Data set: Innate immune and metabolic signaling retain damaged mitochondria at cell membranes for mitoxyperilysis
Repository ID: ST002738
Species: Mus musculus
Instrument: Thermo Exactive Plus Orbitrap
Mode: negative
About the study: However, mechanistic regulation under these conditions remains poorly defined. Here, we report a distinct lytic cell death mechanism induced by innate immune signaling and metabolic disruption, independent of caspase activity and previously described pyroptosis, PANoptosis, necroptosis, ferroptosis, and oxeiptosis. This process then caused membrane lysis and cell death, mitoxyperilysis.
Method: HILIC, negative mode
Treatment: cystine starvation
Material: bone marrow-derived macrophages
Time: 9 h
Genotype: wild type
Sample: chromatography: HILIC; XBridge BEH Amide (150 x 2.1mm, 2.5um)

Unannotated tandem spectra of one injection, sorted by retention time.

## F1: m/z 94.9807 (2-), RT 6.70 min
strong (>30%): 94.9808
medium (5-30%): 79.9571

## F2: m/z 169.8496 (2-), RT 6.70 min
strong (>30%): 169.8498
medium (5-30%): 78.9186 80.9166
weak (<5%): 60.7269 74.8776 75.2395 79.0972 91.6345 110.5003 113.2191

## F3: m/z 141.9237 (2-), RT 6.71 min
strong (>30%): 99.9259 109.9340 141.9240

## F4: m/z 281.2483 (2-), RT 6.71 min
strong (>30%): 281.2488
weak (<5%): 51.8778 53.8898 54.0305 54.8103 57.1462 59.1721 60.2344 60.2694 61.4942 61.9683 62.6413 64.2422 66.7152 66.9828 66.9850 73.8787 74.5514 87.5057 88.0908 90.8523 99.9263 100.7690 145.9436 148.4700 157.5159

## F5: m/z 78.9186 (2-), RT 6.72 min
strong (>30%): 78.9186

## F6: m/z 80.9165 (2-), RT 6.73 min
strong (>30%): 80.9166

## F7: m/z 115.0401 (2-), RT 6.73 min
strong (>30%): 71.0499 115.0401
medium (5-30%): 71.0135 97.0295 97.9313

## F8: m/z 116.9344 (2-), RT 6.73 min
strong (>30%): 99.9258 116.9344
weak (<5%): 73.0291

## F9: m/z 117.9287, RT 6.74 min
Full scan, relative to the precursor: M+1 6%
strong (>30%): 117.9288
medium (5-30%): 100.9260
weak (<5%): 101.8912 105.0519

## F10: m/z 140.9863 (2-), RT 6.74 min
strong (>30%): 59.0133 140.9865
medium (5-30%): 96.9602 122.9759

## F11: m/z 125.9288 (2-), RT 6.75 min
strong (>30%): 125.9289
weak (<5%): 51.7936 55.6316 56.9799 57.9798 81.0097 82.0758 82.5643 86.1382 100.3644 115.6131 116.6608 120.5290 141.2287 141.7753 142.2120

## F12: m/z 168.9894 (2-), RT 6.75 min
strong (>30%): 168.9894
medium (5-30%): 64.2529 73.1095 76.8696 83.2176 83.3599 86.6438 87.3814 90.6367 98.0998 98.6142 99.4947 108.9476 109.0282 125.0975 171.7787 188.8329

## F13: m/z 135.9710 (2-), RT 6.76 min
strong (>30%): 135.9711
medium (5-30%): 80.9649 109.9421
weak (<5%): 105.9606 142.0746

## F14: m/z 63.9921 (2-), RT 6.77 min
strong (>30%): 63.9921
weak (<5%): 63.9619

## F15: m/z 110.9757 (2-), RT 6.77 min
strong (>30%): 110.9758
medium (5-30%): 79.9572
weak (<5%): 51.7335 56.7417 73.0454 73.2842 73.6446 73.7124 76.3349 77.3796 78.6943 80.9652 82.2102 95.9344 95.9523 117.0594 122.2668

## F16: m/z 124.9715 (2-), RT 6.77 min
strong (>30%): 81.9529 96.9767 124.9717
medium (5-30%): 96.9931
weak (<5%): 50.2586 52.2830 58.4745 61.7721 64.8983 68.7245 69.9741 73.3932 75.5209 79.6114 79.9571 82.7394 84.6007 91.6336 100.4954 110.5345 130.4045

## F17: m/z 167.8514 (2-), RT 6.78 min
strong (>30%): 167.8517
medium (5-30%): 78.9185
weak (<5%): 53.0231 58.5147 58.8271 60.0078 61.7004 64.8370 82.6972 88.2109 92.5914 99.9068 112.1402 132.8676 133.8552 153.0202 159.6146 184.1981

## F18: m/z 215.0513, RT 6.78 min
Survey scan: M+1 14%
strong (>30%): 215.0516
weak (<5%): 93.9734 100.0509 145.0019 146.1871 176.2077

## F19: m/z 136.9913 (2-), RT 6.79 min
strong (>30%): 79.9571 93.0346 136.9916
weak (<5%): 64.4238 64.9698 69.3976 69.5599 70.5770 71.9664 78.7582 84.9617 103.6593 105.2863 109.3793 124.1734 128.6391 140.6845

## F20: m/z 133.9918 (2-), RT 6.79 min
strong (>30%): 80.9649 133.9919

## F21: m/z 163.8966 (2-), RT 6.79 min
strong (>30%): 61.9879 78.9186 163.8967
medium (5-30%): 60.9917 82.9802 87.7979 107.8787 121.5467 128.5995 169.7094
weak (<5%): 51.0206

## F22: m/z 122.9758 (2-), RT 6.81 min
strong (>30%): 79.9571 94.9808 122.9759
weak (<5%): 64.9698

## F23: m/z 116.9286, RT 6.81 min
strong (>30%): 116.9286
medium (5-30%): 99.9258
weak (<5%): 73.0291

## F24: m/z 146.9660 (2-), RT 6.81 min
strong (>30%): 61.9879

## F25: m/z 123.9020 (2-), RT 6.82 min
strong (>30%): 123.9022
medium (5-30%): 79.9570 95.9842
weak (<5%): 50.0810 51.3748 53.1779 54.8493 55.7070 70.3668 72.3413 74.3565 78.0698 80.7086 80.9565 83.8568 86.5618 91.6325 94.9807 95.9802 128.5044 139.3686

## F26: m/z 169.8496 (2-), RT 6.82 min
strong (>30%): 169.8498
medium (5-30%): 78.9186 80.9165
weak (<5%): 53.1091 55.9838 62.7942 70.2876 72.9356 126.0021 126.1816 130.0810 147.9627 153.6068

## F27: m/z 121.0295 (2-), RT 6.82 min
strong (>30%): 121.0296
weak (<5%): 52.0656 54.4028 57.3076 58.0716 61.4272 69.3858 76.9698 80.0865 91.6330 108.8890 124.3469 125.0606

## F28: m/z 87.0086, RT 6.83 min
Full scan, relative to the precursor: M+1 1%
strong (>30%): 50.0250 56.4771 57.4643 58.6963 63.2790 65.2666 66.5683 69.3490 69.6163 71.2627 72.3545 87.0086

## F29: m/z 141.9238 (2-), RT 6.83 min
strong (>30%): 99.9258 109.9340 141.9240

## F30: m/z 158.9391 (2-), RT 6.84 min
strong (>30%): 114.9494 116.9286 158.9390
medium (5-30%): 99.9258 115.0766 123.9022
weak (<5%): 52.5944 53.6615 59.0472 63.1847 67.8345 67.8578 74.2931 75.5087 86.4681 93.0871 94.0979 96.9052 104.6782 105.1205 112.4941 124.7963 144.5838 152.4127 177.2955
